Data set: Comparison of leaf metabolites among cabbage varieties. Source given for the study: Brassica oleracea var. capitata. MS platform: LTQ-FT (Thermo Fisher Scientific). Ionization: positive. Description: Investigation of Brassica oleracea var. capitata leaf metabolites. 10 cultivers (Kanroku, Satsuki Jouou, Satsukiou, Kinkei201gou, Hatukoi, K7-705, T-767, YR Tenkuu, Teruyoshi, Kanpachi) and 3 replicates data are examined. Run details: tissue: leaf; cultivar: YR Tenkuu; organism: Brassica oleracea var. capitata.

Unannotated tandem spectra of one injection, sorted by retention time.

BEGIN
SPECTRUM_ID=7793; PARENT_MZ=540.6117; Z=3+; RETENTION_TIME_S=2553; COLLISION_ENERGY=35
Ion m/z	intensity
245.140	13
262.244	8
340.463	100
363.197	11
409.343	7
436.060	11
449.334	7
458.190	14
465.533	10
467.527	14
471.902	13
507.983	8
522.861	28
523.731	11
END

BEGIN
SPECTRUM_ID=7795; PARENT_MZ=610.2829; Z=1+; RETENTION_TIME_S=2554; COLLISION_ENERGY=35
Ion m/z	intensity
195.103	15
236.219	7
365.268	12
366.321	5
368.187	11
397.259	100
398.298	24
434.167	3
436.087	16
437.244	3
448.161	99
449.290	23
577.282	22
578.385	9
END

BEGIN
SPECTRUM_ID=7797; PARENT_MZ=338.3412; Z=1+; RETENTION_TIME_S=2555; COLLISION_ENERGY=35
Ion m/z	intensity
177.225	3
184.212	3
205.235	3
212.141	5
240.290	4
254.315	5
268.335	7
282.302	7
303.307	69
321.339	100
END

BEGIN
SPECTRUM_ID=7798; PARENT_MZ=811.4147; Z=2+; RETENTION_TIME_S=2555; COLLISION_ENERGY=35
Ion m/z	intensity
666.148	15
679.805	27
680.544	35
722.686	13
736.611	100
737.468	21
787.815	8
788.513	12
793.160	6
794.026	6
1065.446	7
1164.552	14
1165.606	10
1222.566	6
END

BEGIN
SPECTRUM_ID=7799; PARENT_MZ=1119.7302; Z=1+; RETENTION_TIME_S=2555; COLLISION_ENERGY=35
Ion m/z	intensity
491.235	17
633.496	29
671.142	12
758.939	9
886.782	12
908.485	15
948.783	54
960.691	15
962.586	25
978.613	13
1075.557	33
1091.606	100
1092.867	25
1101.267	16
END

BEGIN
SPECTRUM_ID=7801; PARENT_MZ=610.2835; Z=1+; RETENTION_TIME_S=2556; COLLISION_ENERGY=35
Ion m/z	intensity
195.220	14
236.250	7
365.240	13
366.206	5
368.177	10
397.245	100
398.245	25
436.154	15
437.236	3
448.227	96
449.200	25
577.270	23
578.305	8
592.321	3
END

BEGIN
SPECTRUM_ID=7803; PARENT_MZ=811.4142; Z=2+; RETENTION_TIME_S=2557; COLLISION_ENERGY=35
Ion m/z	intensity
666.185	15
680.200	50
681.047	12
722.655	13
736.677	100
737.565	18
788.084	20
793.595	9
1065.464	6
1066.549	6
1164.588	12
1165.554	13
1221.576	6
1222.609	6
END

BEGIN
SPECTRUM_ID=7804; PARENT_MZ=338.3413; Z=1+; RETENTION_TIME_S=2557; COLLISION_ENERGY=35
Ion m/z	intensity
149.158	6
163.213	4
177.181	5
184.195	5
205.255	3
212.184	5
226.264	5
240.248	7
254.225	6
268.248	5
282.330	4
303.354	64
321.244	100
END

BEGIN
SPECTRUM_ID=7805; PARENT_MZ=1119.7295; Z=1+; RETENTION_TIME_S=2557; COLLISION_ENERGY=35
Ion m/z	intensity
551.081	21
601.098	57
667.519	20
668.252	39
721.534	98
869.757	80
896.452	89
897.842	76
911.036	100
911.657	69
990.600	76
1089.639	16
1091.625	33
1092.801	30
END

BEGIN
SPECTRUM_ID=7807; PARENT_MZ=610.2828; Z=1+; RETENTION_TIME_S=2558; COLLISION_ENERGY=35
Ion m/z	intensity
195.116	16
236.209	7
365.199	12
366.216	5
368.138	11
397.218	92
398.267	26
436.225	13
437.165	4
448.161	100
449.189	26
577.244	21
578.362	9
592.284	3
END

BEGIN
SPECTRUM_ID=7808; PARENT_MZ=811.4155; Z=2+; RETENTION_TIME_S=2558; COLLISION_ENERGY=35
Ion m/z	intensity
666.126	16
680.273	62
722.716	16
728.004	9
736.278	37
737.010	100
788.656	20
794.084	7
801.747	5
1164.539	14
1165.551	18
1166.516	6
1221.721	5
1222.655	6
END

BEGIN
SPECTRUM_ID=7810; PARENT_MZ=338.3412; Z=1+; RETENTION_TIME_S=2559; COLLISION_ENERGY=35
Ion m/z	intensity
109.146	3
163.189	5
184.217	4
198.212	4
219.202	3
226.279	5
240.260	6
268.246	6
282.312	6
303.352	70
321.226	100
END

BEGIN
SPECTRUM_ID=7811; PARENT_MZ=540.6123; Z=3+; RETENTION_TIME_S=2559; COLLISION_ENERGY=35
Ion m/z	intensity
227.037	13
271.388	32
283.257	17
327.157	25
408.141	33
462.261	52
469.244	20
491.275	37
496.373	25
522.688	100
529.426	62
736.990	61
744.880	100
784.904	18
END

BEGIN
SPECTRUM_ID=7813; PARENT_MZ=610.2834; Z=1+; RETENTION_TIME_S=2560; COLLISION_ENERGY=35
Ion m/z	intensity
195.087	14
236.131	7
365.290	11
366.241	4
368.145	11
397.257	100
398.290	21
436.126	14
448.239	94
449.224	20
577.262	23
578.353	9
END

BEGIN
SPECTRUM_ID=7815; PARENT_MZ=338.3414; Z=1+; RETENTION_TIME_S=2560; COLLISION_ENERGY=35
Ion m/z	intensity
109.076	3
191.149	4
198.195	5
205.244	5
240.289	6
254.286	7
268.282	6
282.312	5
303.369	64
321.220	100
END

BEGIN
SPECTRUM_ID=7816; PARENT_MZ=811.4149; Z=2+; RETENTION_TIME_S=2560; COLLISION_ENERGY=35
Ion m/z	intensity
666.217	12
680.181	45
680.986	12
722.735	9
736.692	100
737.462	29
788.617	15
793.336	8
794.120	10
801.961	8
1066.485	7
1164.519	13
1165.544	15
1222.494	6
END

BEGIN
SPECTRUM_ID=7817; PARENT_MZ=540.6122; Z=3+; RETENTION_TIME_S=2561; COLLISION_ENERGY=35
Ion m/z	intensity
207.156	23
280.956	33
327.269	40
329.509	19
340.200	34
355.377	23
365.804	14
408.298	27
440.958	30
485.131	15
496.688	30
498.617	19
522.691	100
527.301	68
END

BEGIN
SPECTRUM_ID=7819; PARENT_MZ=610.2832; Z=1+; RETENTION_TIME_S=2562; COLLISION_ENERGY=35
Ion m/z	intensity
195.117	16
236.124	8
365.248	12
366.202	5
368.197	12
369.198	5
397.257	99
398.282	36
436.202	13
437.196	5
448.216	100
449.210	33
577.263	20
578.309	11
END

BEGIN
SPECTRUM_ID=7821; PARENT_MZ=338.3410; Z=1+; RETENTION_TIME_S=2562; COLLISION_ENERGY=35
Ion m/z	intensity
111.039	3
135.133	5
177.217	5
198.158	5
205.245	3
219.216	3
226.130	7
254.278	6
282.347	5
303.288	71
321.251	100
END

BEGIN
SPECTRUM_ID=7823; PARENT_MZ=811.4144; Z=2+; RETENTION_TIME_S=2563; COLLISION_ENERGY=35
Ion m/z	intensity
666.351	18
680.185	43
680.968	11
722.824	13
736.721	100
737.423	25
788.580	26
793.361	6
794.178	7
1066.443	6
1164.447	7
1165.507	19
1166.629	6
1223.642	5
END

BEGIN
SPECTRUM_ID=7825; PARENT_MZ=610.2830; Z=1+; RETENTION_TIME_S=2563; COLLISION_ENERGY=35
Ion m/z	intensity
195.149	14
236.224	7
365.272	11
366.282	4
368.171	10
397.248	97
398.237	24
434.221	3
436.214	12
448.284	100
449.247	21
577.253	23
578.260	9
END

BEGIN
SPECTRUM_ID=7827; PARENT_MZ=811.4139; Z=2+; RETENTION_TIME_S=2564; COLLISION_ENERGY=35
Ion m/z	intensity
666.119	11
679.811	26
680.480	34
722.626	10
727.733	5
736.550	100
737.467	16
788.054	18
793.163	10
801.792	6
1065.515	7
1164.564	16
1165.563	11
1221.616	6
END

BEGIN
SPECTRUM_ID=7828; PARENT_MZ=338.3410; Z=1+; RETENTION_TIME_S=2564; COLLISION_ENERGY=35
Ion m/z	intensity
111.117	4
149.195	4
156.137	3
170.087	4
184.200	5
212.235	5
226.250	5
254.319	8
268.231	7
321.265	100
END

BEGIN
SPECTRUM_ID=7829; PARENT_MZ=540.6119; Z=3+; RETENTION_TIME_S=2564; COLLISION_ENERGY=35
Ion m/z	intensity
309.931	10
327.470	48
361.150	24
383.250	24
440.518	55
443.194	10
449.823	18
456.114	31
504.619	19
510.565	21
522.222	100
523.394	11
583.318	13
736.472	46
END

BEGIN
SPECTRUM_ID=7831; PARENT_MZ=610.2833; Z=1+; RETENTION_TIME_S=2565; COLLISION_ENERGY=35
Ion m/z	intensity
195.127	13
236.140	8
365.289	10
366.354	3
368.200	10
397.225	94
398.241	28
434.216	4
436.085	14
448.177	100
449.291	24
577.281	23
578.234	9
592.295	3
END

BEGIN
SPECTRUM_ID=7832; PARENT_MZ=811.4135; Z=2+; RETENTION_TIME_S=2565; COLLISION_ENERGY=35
Ion m/z	intensity
666.491	10
680.138	42
680.917	12
722.678	10
736.678	100
737.520	18
788.177	19
789.219	5
793.121	5
1065.587	6
1164.500	12
1165.564	12
1221.609	6
1222.561	6
END

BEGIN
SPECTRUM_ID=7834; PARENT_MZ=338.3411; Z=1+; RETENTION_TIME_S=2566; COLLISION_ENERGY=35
Ion m/z	intensity
137.150	3
139.165	3
156.185	4
163.181	6
198.156	4
205.199	3
212.161	5
226.247	6
254.288	8
268.244	8
282.222	5
303.313	79
320.766	10
321.367	100
END

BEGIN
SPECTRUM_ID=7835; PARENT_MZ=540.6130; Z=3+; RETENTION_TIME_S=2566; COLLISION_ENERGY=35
Ion m/z	intensity
171.104	56
227.267	33
271.190	67
327.236	61
440.614	30
447.398	49
485.240	100
494.969	28
511.963	25
522.689	57
523.569	61
524.363	58
608.520	23
723.162	58
END

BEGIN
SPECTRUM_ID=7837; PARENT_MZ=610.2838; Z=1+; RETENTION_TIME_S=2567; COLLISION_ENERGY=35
Ion m/z	intensity
195.093	15
236.276	7
365.185	11
366.175	6
368.139	12
369.278	4
397.221	94
398.242	32
436.160	14
448.241	100
449.191	29
577.243	20
578.373	10
592.309	4
END

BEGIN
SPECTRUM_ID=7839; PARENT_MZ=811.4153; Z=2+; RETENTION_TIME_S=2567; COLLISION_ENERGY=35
Ion m/z	intensity
666.137	14
679.849	24
680.515	30
722.690	12
736.615	100
737.572	19
787.863	8
788.536	15
793.207	9
801.792	7
1065.506	7
1066.468	7
1164.511	15
1165.588	13
END

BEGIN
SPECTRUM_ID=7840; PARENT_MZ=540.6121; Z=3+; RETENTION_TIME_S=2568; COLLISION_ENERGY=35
Ion m/z	intensity
266.454	25
327.309	98
340.327	22
352.798	27
366.595	36
371.333	28
442.484	24
460.310	22
484.264	21
495.380	37
512.431	25
523.287	100
527.259	50
781.294	23
END

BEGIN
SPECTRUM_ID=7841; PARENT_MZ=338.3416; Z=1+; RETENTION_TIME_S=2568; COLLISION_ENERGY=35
Ion m/z	intensity
135.133	4
142.180	4
149.161	5
177.186	4
184.207	3
198.116	4
233.284	3
254.227	7
268.222	6
282.292	4
303.340	67
321.240	100
END

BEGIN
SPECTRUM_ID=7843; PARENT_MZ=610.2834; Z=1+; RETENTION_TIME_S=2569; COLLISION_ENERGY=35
Ion m/z	intensity
195.167	13
236.207	7
365.237	11
366.254	4
368.217	12
397.236	99
398.277	26
436.115	15
437.227	3
448.182	100
449.299	21
577.279	23
578.336	9
592.219	3
END

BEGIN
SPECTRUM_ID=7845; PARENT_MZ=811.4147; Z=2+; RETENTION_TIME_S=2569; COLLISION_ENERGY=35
Ion m/z	intensity
665.807	5
666.553	8
680.121	45
680.966	11
722.688	12
736.626	100
737.397	18
788.193	14
789.149	5
793.662	9
1164.602	14
1165.594	12
1221.604	5
1222.640	6
END

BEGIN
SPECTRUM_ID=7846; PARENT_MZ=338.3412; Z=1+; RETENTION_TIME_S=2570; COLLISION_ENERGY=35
Ion m/z	intensity
142.174	3
163.188	7
177.190	3
184.210	4
212.264	5
226.129	7
254.290	4
268.327	6
282.329	5
321.248	100
END

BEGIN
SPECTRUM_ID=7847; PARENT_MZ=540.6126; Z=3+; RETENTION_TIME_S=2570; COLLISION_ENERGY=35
Ion m/z	intensity
311.587	26
327.230	78
340.457	27
405.909	34
407.228	49
427.697	33
448.933	84
493.164	70
512.130	41
522.376	59
526.301	46
531.823	40
736.232	100
808.634	58
END

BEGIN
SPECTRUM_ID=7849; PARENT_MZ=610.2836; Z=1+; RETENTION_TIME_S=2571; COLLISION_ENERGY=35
Ion m/z	intensity
195.099	13
224.256	3
236.125	7
365.296	11
366.280	6
368.214	12
397.273	100
398.367	25
436.131	16
448.185	100
449.245	22
577.294	23
578.333	9
592.283	5
END

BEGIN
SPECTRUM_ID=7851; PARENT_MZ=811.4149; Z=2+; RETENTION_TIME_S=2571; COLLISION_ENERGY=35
Ion m/z	intensity
666.136	11
679.847	20
680.563	35
722.734	12
736.609	100
737.431	21
788.185	15
788.911	6
793.788	10
1065.457	7
1066.503	6
1164.530	13
1165.543	11
1222.581	7
END

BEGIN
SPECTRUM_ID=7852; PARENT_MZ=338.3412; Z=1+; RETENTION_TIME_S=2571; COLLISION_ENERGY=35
Ion m/z	intensity
125.155	3
149.105	7
170.158	5
184.131	5
191.215	3
205.176	4
219.279	3
226.221	8
240.247	7
254.284	8
303.329	80
320.733	12
321.363	100
END

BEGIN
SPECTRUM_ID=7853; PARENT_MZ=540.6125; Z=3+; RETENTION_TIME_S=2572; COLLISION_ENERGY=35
Ion m/z	intensity
180.162	24
187.303	25
225.145	21
240.215	22
269.944	20
327.139	28
398.755	35
473.136	32
481.950	40
492.552	21
495.033	19
522.187	100
523.299	86
736.641	49
END

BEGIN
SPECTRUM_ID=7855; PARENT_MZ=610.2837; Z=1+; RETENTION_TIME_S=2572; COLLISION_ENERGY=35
Ion m/z	intensity
195.136	15
236.176	8
365.204	11
366.275	5
368.148	11
397.203	99
398.273	29
436.109	14
437.142	3
448.205	100
449.301	26
577.279	25
578.305	10
592.246	4
END

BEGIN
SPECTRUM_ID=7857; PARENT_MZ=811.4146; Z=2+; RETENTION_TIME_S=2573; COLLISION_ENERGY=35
Ion m/z	intensity
665.863	7
666.494	10
680.146	42
681.025	9
722.442	6
723.050	8
736.638	100
737.570	24
788.128	18
793.462	9
801.730	7
1065.487	8
1164.548	15
1165.568	13
END

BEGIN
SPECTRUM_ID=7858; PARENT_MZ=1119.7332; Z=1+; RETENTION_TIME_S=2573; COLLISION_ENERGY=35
Ion m/z	intensity
474.558	14
689.693	34
722.825	9
763.151	14
880.968	11
920.509	15
962.588	12
1002.056	13
1008.753	100
1009.776	15
1075.519	17
1089.797	15
1090.883	31
1092.042	20
END

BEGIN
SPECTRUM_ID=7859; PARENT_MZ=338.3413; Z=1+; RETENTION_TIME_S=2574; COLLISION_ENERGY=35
Ion m/z	intensity
123.158	4
163.172	7
170.055	3
177.202	3
198.092	5
212.266	5
226.205	6
240.237	6
282.336	5
303.349	70
321.326	100
END

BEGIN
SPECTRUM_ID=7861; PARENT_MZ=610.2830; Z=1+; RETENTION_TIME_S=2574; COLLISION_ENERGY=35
Ion m/z	intensity
195.116	15
236.153	8
365.255	13
366.240	4
368.169	12
397.250	99
398.226	24
436.180	14
448.232	100
449.204	23
577.234	23
578.315	8
END

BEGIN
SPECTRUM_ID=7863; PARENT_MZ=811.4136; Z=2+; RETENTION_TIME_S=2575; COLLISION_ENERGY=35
Ion m/z	intensity
666.063	13
679.823	26
680.555	32
722.633	13
727.920	6
736.612	100
737.443	20
788.113	17
788.969	6
793.143	7
801.772	6
1164.517	15
1165.528	10
1221.662	6
END

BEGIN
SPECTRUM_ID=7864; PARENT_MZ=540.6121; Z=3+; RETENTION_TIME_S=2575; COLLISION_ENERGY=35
Ion m/z	intensity
227.948	35
299.258	63
308.877	33
327.302	34
342.380	33
350.940	34
409.564	63
474.793	32
509.544	76
514.208	58
522.284	100
523.213	56
562.357	30
949.654	50
END

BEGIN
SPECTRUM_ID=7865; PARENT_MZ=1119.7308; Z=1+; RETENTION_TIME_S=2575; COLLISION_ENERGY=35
Ion m/z	intensity
431.190	35
668.704	45
669.582	50
776.789	30
801.023	38
921.485	29
948.545	48
949.925	40
955.791	52
971.964	63
1008.470	48
1075.575	85
1087.122	64
1091.913	100
END

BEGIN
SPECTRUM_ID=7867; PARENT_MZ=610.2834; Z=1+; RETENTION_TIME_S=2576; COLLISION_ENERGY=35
Ion m/z	intensity
195.096	15
236.143	8
365.245	13
366.271	5
368.153	11
369.232	3
397.294	94
398.367	36
436.088	15
437.335	6
448.223	100
449.316	41
577.294	22
578.253	14
END

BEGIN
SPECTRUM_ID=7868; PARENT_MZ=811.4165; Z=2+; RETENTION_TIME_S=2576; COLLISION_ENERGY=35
Ion m/z	intensity
665.866	15
666.644	10
680.099	76
680.978	13
722.645	21
736.310	87
736.994	100
788.097	32
793.173	11
801.749	8
1065.450	10
1164.516	21
1165.525	18
1221.584	11
END

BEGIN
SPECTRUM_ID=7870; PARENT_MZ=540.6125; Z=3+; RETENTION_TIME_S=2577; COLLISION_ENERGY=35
Ion m/z	intensity
298.320	21
327.221	9
373.505	11
387.644	11
396.478	21
434.164	28
437.145	12
449.536	32
504.248	20
522.285	100
523.014	47
532.009	14
809.474	9
937.678	9
END

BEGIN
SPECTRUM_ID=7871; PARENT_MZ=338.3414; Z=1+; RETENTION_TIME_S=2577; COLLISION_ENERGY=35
Ion m/z	intensity
125.158	3
142.186	3
149.174	7
170.184	4
184.207	4
205.252	4
233.295	4
247.313	3
254.318	9
268.313	6
282.340	6
303.343	79
320.697	9
321.312	100
END

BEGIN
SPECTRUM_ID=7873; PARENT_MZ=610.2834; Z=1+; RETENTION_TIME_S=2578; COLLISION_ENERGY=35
Ion m/z	intensity
195.211	15
236.241	7
365.249	11
366.343	4
368.184	10
397.267	97
398.285	22
434.235	4
436.169	13
437.242	3
448.188	100
449.214	24
577.324	23
578.399	8
END

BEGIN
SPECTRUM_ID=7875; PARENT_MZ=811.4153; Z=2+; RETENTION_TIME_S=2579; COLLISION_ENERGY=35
Ion m/z	intensity
666.143	16
680.087	69
680.977	17
722.681	18
736.340	85
736.996	100
788.109	32
793.555	12
801.728	13
1065.448	11
1066.505	9
1164.452	23
1165.493	18
1221.555	10
END

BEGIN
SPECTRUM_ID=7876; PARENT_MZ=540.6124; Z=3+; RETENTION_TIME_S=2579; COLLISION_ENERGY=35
Ion m/z	intensity
296.993	53
299.101	72
308.106	64
438.593	64
461.550	37
479.122	100
512.679	70
514.317	46
518.935	67
522.436	40
523.242	42
810.259	55
852.221	49
1066.278	80
END

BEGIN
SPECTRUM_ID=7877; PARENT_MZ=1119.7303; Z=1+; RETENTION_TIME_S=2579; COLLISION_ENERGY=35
Ion m/z	intensity
602.215	22
777.045	30
819.205	30
828.919	60
876.786	32
891.545	21
896.506	29
928.562	30
972.599	29
1008.558	22
1075.784	29
1089.968	31
1091.879	100
1101.719	40
END

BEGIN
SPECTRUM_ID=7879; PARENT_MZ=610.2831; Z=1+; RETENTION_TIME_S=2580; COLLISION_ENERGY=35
Ion m/z	intensity
195.137	16
236.161	7
365.245	10
366.216	4
368.178	9
397.264	100
398.386	26
434.201	4
436.211	14
448.244	99
449.183	23
577.288	20
578.280	8
592.215	3
END

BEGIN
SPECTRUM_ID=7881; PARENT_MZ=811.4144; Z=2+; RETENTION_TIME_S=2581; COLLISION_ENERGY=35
Ion m/z	intensity
666.108	11
680.138	44
680.974	12
722.719	11
736.660	100
737.442	23
788.207	16
789.019	8
793.273	6
793.963	5
1066.453	5
1164.606	12
1165.575	13
1222.612	6
END

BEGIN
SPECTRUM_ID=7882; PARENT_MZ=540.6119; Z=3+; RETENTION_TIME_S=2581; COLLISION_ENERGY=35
Ion m/z	intensity
223.205	32
280.590	17
316.220	23
342.392	25
407.153	19
447.445	26
461.699	27
482.464	100
495.596	19
497.463	40
512.266	25
522.446	90
523.362	26
736.503	47
END

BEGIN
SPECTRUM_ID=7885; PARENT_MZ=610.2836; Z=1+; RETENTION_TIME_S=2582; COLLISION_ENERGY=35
Ion m/z	intensity
195.086	13
236.122	7
365.284	12
366.268	5
368.211	9
397.267	99
398.312	25
434.246	3
436.088	13
448.236	100
449.210	22
577.260	21
578.251	9
592.212	4
END
